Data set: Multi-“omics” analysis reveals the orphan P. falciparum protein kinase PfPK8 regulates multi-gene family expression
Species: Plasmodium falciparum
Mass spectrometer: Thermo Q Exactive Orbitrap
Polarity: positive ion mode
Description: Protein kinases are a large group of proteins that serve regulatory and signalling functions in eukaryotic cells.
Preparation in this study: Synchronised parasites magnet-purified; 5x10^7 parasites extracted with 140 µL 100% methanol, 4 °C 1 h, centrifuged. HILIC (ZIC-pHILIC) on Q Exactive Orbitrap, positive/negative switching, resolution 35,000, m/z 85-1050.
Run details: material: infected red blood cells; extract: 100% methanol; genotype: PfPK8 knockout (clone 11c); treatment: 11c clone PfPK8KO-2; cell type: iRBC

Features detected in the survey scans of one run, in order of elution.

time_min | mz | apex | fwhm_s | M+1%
26.26 | 497.856 | 4.1e5 | 13 | -
26.26 | 780.799 | 3.9e5 | 12 | -
26.26 | 873.803 | 3.8e5 | 14 | -
26.26 | 435.855 | 3.3e5 | 15 | -
26.26 | 717.331 | 3.1e5 | 11 | 122
26.26 | 759.822 | 1.7e5 | 10 | -
26.26 | 518.367 | 1.5e5 | 10 | -
26.26 | 1137.740 | 1.4e5 | 12 | -
26.26 | 88.979 | 1.3e5 | 15 | -
26.26 | 748.330 | 1.2e5 | 17 | -
26.26 | 1096.723 | 1.1e5 | 10 | -
26.26 | 729.793 | 1.0e5 | 13 | -
26.26 | 98.310 | 1.0e5 | 10 | -
26.28 | 128.957 | 7.9e5 | 11 | -
26.28 | 592.798 | 4.2e5 | 16 | -
26.28 | 1010.767 | 3.7e5 | 15 | -
26.28 | 1094.748 | 2.6e5 | 13 | -
26.28 | 720.774 | 2.2e5 | 12 | -
26.28 | 276.915 | 2.0e5 | 16 | -
26.28 | 447.348 | 1.9e5 | 14 | -
26.28 | 1189.722 | 1.8e5 | 11 | -
26.28 | 644.339 | 1.5e5 | 16 | -
26.28 | 790.320 | 1.4e5 | 9 | 87
26.28 | 927.785 | 1.3e5 | 12 | -
26.28 | 1053.258 | 1.2e5 | 10 | -
26.30 | 495.883 | 5.7e5 | 15 | -
26.30 | 106.971 | 3.7e5 | 18 | -
26.30 | 275.914 | 3.3e5 | 15 | -
26.30 | 128.971 | 2.6e5 | 8 | -
26.30 | 391.891 | 1.8e5 | 19 | -
26.30 | 538.375 | 1.8e5 | 10 | -
26.30 | 359.922 | 1.6e5 | 15 | -
26.30 | 395.215 | 1.3e5 | 4 | -
26.30 | 487.366 | 1.1e5 | 17 | -
26.31 | 299.712 | 1.3e5 | 43 | -
26.31 | 253.932 | 1.2e5 | 5 | -
26.31 | 832.312 | 1.1e5 | 12 | -
26.33 | 128.964 | 1.1e6 | 7 | -
26.33 | 168.961 | 3.3e5 | 5 | -
26.33 | 234.943 | 2.5e5 | 8 | -
